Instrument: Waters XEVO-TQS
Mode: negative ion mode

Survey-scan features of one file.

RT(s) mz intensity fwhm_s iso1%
670 146.859 1.4e6 16 -
673 449.981 1.1e7 174 -
673 449.661 6.0e6 169 -
673 479.555 3.9e6 13 -
673 179.703 3.1e6 263 -
673 576.276 2.7e6 76 -
673 269.138 2.3e6 45 -
673 421.304 2.0e6 21 -
673 480.515 1.2e6 37 -
676 478.595 8.2e6 71 -
676 451.326 3.9e6 161 -
676 253.197 2.3e6 90 -
676 452.286 1.9e6 58 -
676 421.880 1.7e6 29 -
678 477.763 6.5e6 103 -
678 292.761 2.4e6 84 -
678 398.707 2.3e6 42 -
678 479.747 1.9e6 47 -
681 451.582 3.4e6 121 -
681 155.246 3.0e6 21 -
681 632.476 2.4e6 79 -
681 268.818 2.2e6 24 -
681 480.387 2.1e6 13 -
681 179.639 2.0e6 26 -
681 296.986 1.3e6 18 -
684 478.467 1.0e7 179 -
684 240.906 1.9e6 45 -
684 242.122 1.5e6 26 -
686 282.582 3.1e6 195 -
686 253.133 2.5e6 34 -
686 293.337 2.1e6 24 -
686 451.902 2.1e6 74 -
689 421.240 3.2e6 148 -
689 117.153 3.0e6 100 -
689 338.917 2.6e6 87 -
689 179.575 2.3e6 42 -
689 268.946 1.8e6 13 -
692 498.631 3.2e6 58 -
692 325.473 3.0e6 50 -
692 221.060 2.8e6 95 -
692 184.952 2.1e6 16 -
694 310.749 3.5e6 87 -
694 325.345 3.4e6 121 -
694 284.438 2.5e6 66 -
694 252.877 2.3e6 71 -
694 396.978 2.1e6 53 -
694 156.463 1.8e6 16 -
697 325.281 3.3e6 153 -
697 176.822 2.9e6 18 -
697 284.502 2.8e6 63 -
697 632.028 2.6e6 16 -
697 135.463 2.4e6 16 -
697 480.323 2.3e6 13 -
697 293.209 2.0e6 18 -
697 216.963 1.8e6 26 -
699 420.791 3.4e6 132 -
699 265.233 3.4e6 119 -
699 324.641 3.3e6 113 -
699 136.168 3.2e6 55 -
699 119.329 3.1e6 92 -
699 292.697 2.7e6 42 -
699 266.833 1.7e6 18 -
699 480.131 1.6e6 18 -
702 119.009 6.6e6 116 -
702 252.941 2.7e6 24 -
702 220.868 2.0e6 21 -
702 398.771 2.0e6 47 -
702 339.429 1.7e6 34 -
702 576.404 1.6e6 18 -
705 76.753 8.2e6 71 -
705 76.689 7.8e6 90 -
705 76.945 7.6e6 63 -
705 76.817 7.3e6 13 -
705 311.390 4.2e6 37 -
705 310.685 3.7e6 116 -
705 241.098 3.1e6 32 -
705 170.932 2.3e6 26 -
705 174.837 1.7e6 18 -
707 76.625 7.6e6 90 -
707 154.990 5.4e6 40 -
707 154.734 5.3e6 129 -
707 76.497 5.3e6 66 -
707 156.847 4.8e6 134 -
707 310.877 3.8e6 76 -
707 311.070 3.8e6 161 -
707 421.047 3.4e6 119 -
707 310.813 3.4e6 124 -
707 498.951 2.7e6 92 -
707 421.432 2.6e6 24 -
707 451.646 2.5e6 84 -
707 632.092 1.7e6 24 -
710 325.025 4.5e6 21 -
710 255.950 3.9e6 182 -
710 421.111 3.5e6 129 -
710 311.326 3.2e6 137 -
710 265.425 3.0e6 42 -
710 241.034 2.5e6 29 -
710 451.966 2.5e6 24 -
710 452.158 2.2e6 32 -
710 117.217 1.9e6 24 -
710 151.405 1.9e6 24 -
710 266.961 1.7e6 34 -
710 398.707 1.5e6 21 -
713 95.192 9.9e6 103 -
713 95.256 7.2e6 124 -
713 95.320 4.8e6 50 -
713 632.284 2.4e6 18 -
713 499.015 2.1e6 34 -
713 216.835 1.8e6 16 -
713 576.084 1.8e6 18 -
715 94.872 1.2e7 119 -
715 118.817 5.7e6 145 -
715 119.265 5.1e6 82 -
715 155.054 5.0e6 34 -
715 451.390 5.0e6 103 -
715 338.853 3.0e6 79 -
715 339.365 2.4e6 79 -
718 154.862 6.3e6 74 -
718 76.561 6.2e6 53 -
718 478.851 5.0e6 16 -
718 156.719 3.9e6 137 -
718 94.424 3.9e6 53 -
718 264.849 3.8e6 261 -
718 311.262 3.6e6 142 -
718 154.478 3.5e6 126 -
718 204.991 3.2e6 24 -
718 479.491 3.2e6 179 -
718 241.162 2.5e6 76 -
718 297.242 2.4e6 53 -
718 118.497 2.4e6 97 -
718 265.361 2.4e6 16 -
718 399.027 1.8e6 34 -
718 281.045 1.5e6 50 -
720 95.000 1.2e7 111 -
720 94.744 1.1e7 116 -
720 77.009 9.3e6 40 -
720 76.881 8.6e6 76 -
720 77.073 8.3e6 34 -
720 77.201 5.2e6 66 -
720 172.404 4.4e6 26 -
720 135.847 4.3e6 63 -
720 76.433 4.1e6 76 -
720 265.041 3.9e6 142 -
720 77.265 3.8e6 87 -
720 420.599 3.7e6 16 -
720 478.915 3.7e6 71 -
720 265.169 3.1e6 161 -
720 196.540 3.1e6 82 -
720 283.990 2.9e6 140 -
720 338.789 2.6e6 55 -
720 176.630 2.0e6 16 -
720 396.850 1.9e6 16 -
723 325.473 2.8e6 66 -
723 179.575 2.8e6 47 -
723 232.839 2.2e6 82 -
723 205.183 2.1e6 24 -
723 266.705 2.0e6 24 -
723 280.981 1.9e6 18 -
723 311.454 1.9e6 24 -
723 253.197 1.7e6 16 -
726 172.660 6.9e6 129 -
726 172.596 6.7e6 111 -
726 118.945 6.5e6 71 -
726 172.468 5.6e6 34 -
726 199.101 3.5e6 47 -
726 310.941 3.1e6 229 -
726 338.981 2.9e6 71 -
726 242.058 2.2e6 34 -
726 226.950 2.1e6 24 -
728 119.073 7.1e6 58 -
728 196.732 4.8e6 103 -
728 154.670 4.6e6 132 -
728 155.182 4.2e6 108 -
728 324.961 3.7e6 150 -
728 136.040 3.5e6 161 -
728 199.037 3.3e6 47 -
728 284.310 3.2e6 134 -
728 293.145 2.6e6 34 -
728 498.567 2.4e6 90 -
728 296.666 2.1e6 53 -
728 268.818 1.9e6 16 -
728 226.886 1.9e6 34 -
731 119.137 6.4e6 92 -
731 118.689 4.4e6 92 -
731 325.217 4.3e6 66 -
731 136.104 3.5e6 129 -
731 220.804 1.9e6 13 -
731 399.155 1.9e6 18 -
734 94.936 1.2e7 113 -
734 94.680 1.0e7 124 -
734 94.616 9.8e6 113 -
734 157.103 4.4e6 90 -
734 154.542 4.2e6 134 -
734 479.235 3.7e6 184 -
734 324.833 3.6e6 163 -
734 118.497 3.1e6 40 -
734 310.557 2.3e6 24 -
734 156.463 2.3e6 74 -
734 252.877 1.8e6 26 -
734 276.756 1.5e6 24 -
